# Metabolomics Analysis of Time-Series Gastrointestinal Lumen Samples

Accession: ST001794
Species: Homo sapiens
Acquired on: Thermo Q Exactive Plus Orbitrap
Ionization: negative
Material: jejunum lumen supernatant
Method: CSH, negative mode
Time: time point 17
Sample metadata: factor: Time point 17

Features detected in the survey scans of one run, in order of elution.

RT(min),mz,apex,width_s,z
2.88,364.8877,1.1e5,9,-
2.88,352.9276,1.1e5,6,-
2.89,242.1749,4.6e5,2,-
2.89,212.0128,4.2e5,4,-
2.89,232.9781,3.5e5,19,-
2.89,116.9708,1.9e5,6,-
2.89,312.8970,8.8e4,7,-
2.90,307.2631,9.2e5,4,1
2.90,212.0549,2.9e5,11,-
2.90,246.9800,1.3e5,18,-
2.90,305.0218,1.0e5,4,-
2.90,496.8884,8.2e4,6,-
2.91,292.8903,3.0e5,19,-
2.91,262.0198,1.8e5,11,-
2.91,239.0586,8.6e4,3,-
2.91,233.9229,2.4e5,11,-
2.91,135.0342,2.3e5,10,-
2.91,334.1054,8.5e4,6,-
2.92,434.8597,8.5e4,9,-
2.92,136.9351,8.5e4,6,-
2.92,242.9843,8.3e4,18,-
2.93,286.9108,6.2e5,11,-
2.94,137.0258,2.9e5,2,-
2.94,316.9224,8.1e4,7,-
2.95,174.9522,8.8e5,26,-
2.95,605.4040,4.0e5,2,1
2.95,297.1518,9.2e4,4,-
2.95,389.2894,6.8e5,3,1
2.95,155.9453,2.5e5,19,-
2.95,212.1025,1.3e5,3,-
2.95,212.0478,1.1e5,7,-
2.95,212.0402,8.0e4,7,-
2.96,292.9448,1.6e5,11,-
2.97,234.9196,3.3e5,18,-
2.97,474.8515,1.2e5,4,-
2.98,445.2197,2.4e5,10,1
2.98,166.0314,2.0e5,18,-
2.98,213.0194,1.4e5,6,-
2.98,121.0278,9.3e4,8,-
2.98,284.9893,9.1e4,3,-
2.99,240.9442,9.2e4,4,-
2.99,235.9521,8.8e4,8,-
3.00,288.9077,3.5e5,11,-
3.00,175.9516,1.4e5,13,-
3.00,118.9679,9.4e4,2,-
3.00,409.2429,1.3e5,5,1
3.00,268.9001,1.0e5,7,-
3.00,470.2666,8.5e4,15,-
3.01,212.9264,2.6e5,4,-
3.01,171.1375,1.3e5,9,-
3.01,370.8671,1.2e5,2,-
3.01,287.9103,1.2e5,4,-
3.01,116.0237,1.0e5,3,-
3.02,116.9708,1.7e5,3,-
3.02,159.9740,1.2e5,6,-
3.02,142.0394,1.0e5,3,-
3.02,201.0241,8.3e4,4,-
3.03,157.1217,6.3e5,4,-
3.03,242.1748,5.6e5,2,-
3.03,137.0259,3.1e5,7,-
3.03,439.2819,1.9e5,2,-
3.03,223.0187,1.7e5,5,-
3.03,213.1353,1.4e5,3,-
3.04,336.9086,1.5e5,15,-
3.04,254.9598,3.7e5,13,-
3.04,198.0580,2.6e5,3,-
3.04,202.9860,2.5e5,10,-
3.04,316.1030,2.2e5,3,-
3.04,276.9416,2.2e5,4,-
3.05,293.1746,8.4e5,3,-
3.05,358.1498,5.7e5,3,-
3.05,491.3576,5.5e5,3,1
3.05,449.3101,5.4e5,3,-
3.05,433.3332,5.1e5,3,1
3.05,325.1830,4.4e5,3,-
3.05,599.5235,3.6e5,2,-
3.05,419.3178,3.5e5,4,-
3.05,311.1673,3.2e5,6,-
3.05,332.2692,2.8e5,4,-
3.05,298.1288,2.7e5,3,-
3.05,369.2992,2.6e5,2,-
3.05,299.0048,2.3e5,4,-
3.05,358.9447,2.2e5,4,-
3.05,344.1344,2.2e5,3,-
3.05,336.9626,1.8e5,3,-
3.05,265.1465,9.9e4,6,-
3.06,393.2827,4.4e5,2,-
3.06,314.9265,4.3e5,19,-
3.06,304.2082,3.4e5,2,-
3.06,396.9289,2.9e5,3,-
3.06,405.5413,2.7e5,1,-
3.06,401.0862,2.4e5,1,-
3.06,393.2938,4.1e5,4,-
3.06,414.8858,2.7e5,10,-
3.06,440.9473,9.4e4,3,-
3.07,205.1583,3.1e5,29,-
3.07,418.9114,2.1e5,5,-
3.07,429.3204,2.0e5,2,-
3.08,176.9477,3.7e5,7,-
3.08,213.1329,1.6e5,13,-
